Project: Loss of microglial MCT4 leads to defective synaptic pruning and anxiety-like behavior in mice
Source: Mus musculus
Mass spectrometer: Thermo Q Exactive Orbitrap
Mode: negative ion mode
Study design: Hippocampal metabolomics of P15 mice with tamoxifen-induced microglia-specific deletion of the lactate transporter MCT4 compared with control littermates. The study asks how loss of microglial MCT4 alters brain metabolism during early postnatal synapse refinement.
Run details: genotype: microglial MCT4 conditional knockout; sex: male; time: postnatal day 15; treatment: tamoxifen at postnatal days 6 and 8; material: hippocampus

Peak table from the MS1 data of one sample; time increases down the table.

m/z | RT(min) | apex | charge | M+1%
189.077 | 4.69 | 3.1e3 | - | -
100.998 | 4.70 | 6.6e4 | - | -
233.924 | 4.70 | 3.1e3 | - | -
123.038 | 4.71 | 3.1e3 | - | -
76.968 | 4.72 | 9.1e4 | - | -
161.888 | 4.72 | 4.4e3 | - | -
153.021 | 4.72 | 3.3e3 | - | -
233.154 | 4.72 | 2.9e3 | - | -
103.013 | 4.73 | 9.2e4 | - | -
91.029 | 4.73 | 8.1e4 | - | -
116.923 | 4.73 | 7.3e3 | - | -
286.911 | 4.73 | 5.2e3 | - | -
83.026 | 4.73 | 3.9e3 | - | -
139.039 | 4.73 | 3.8e3 | - | -
134.895 | 4.73 | 3.2e3 | - | -
161.912 | 4.73 | 2.9e3 | - | -
128.958 | 4.73 | 2.9e3 | - | -
114.037 | 4.73 | 4.0e3 | - | -
118.031 | 4.73 | 3.6e3 | - | -
100.998 | 4.74 | 6.1e4 | - | -
99.970 | 4.74 | 4.3e3 | - | -
136.014 | 4.74 | 3.1e3 | - | -
195.938 | 4.74 | 3.0e3 | - | -
175.953 | 4.75 | 3.4e3 | - | -
130.956 | 4.75 | 3.1e3 | - | -
151.061 | 4.78 | 3.6e3 | - | -
125.070 | 4.79 | 3.3e3 | - | -
253.866 | 4.79 | 3.0e3 | - | -
96.959 | 4.80 | 7.5e4 | - | -
241.869 | 4.80 | 3.4e3 | - | -
154.050 | 4.80 | 3.0e3 | - | -
167.045 | 4.80 | 2.9e3 | - | -
129.018 | 4.82 | 3.9e3 | - | -
165.040 | 4.82 | 3.3e3 | - | -
167.982 | 4.82 | 3.1e3 | - | -
116.923 | 4.83 | 7.0e3 | - | -
144.976 | 4.83 | 4.3e3 | - | -
123.038 | 4.83 | 3.6e3 | - | -
146.071 | 4.83 | 3.2e3 | - | -
354.852 | 4.83 | 3.2e3 | - | -
183.102 | 4.83 | 2.9e3 | - | -
136.968 | 4.85 | 4.4e3 | - | -
76.957 | 4.85 | 3.2e3 | - | -
91.029 | 4.86 | 6.9e4 | - | -
176.894 | 4.90 | 3.8e3 | - | -
116.923 | 4.91 | 6.5e3 | - | -
354.852 | 4.91 | 3.0e3 | - | -
169.122 | 4.91 | 2.8e3 | - | -
91.029 | 4.91 | 7.6e4 | - | -
168.041 | 4.91 | 3.1e3 | - | -
99.970 | 4.93 | 3.4e3 | - | -
96.959 | 4.94 | 7.9e4 | - | -
92.973 | 4.94 | 3.6e3 | - | -
212.988 | 4.94 | 3.4e3 | - | -
99.990 | 4.96 | 1.4e4 | - | -
233.924 | 4.96 | 2.9e3 | - | -
78.965 | 4.98 | 4.3e3 | - | -
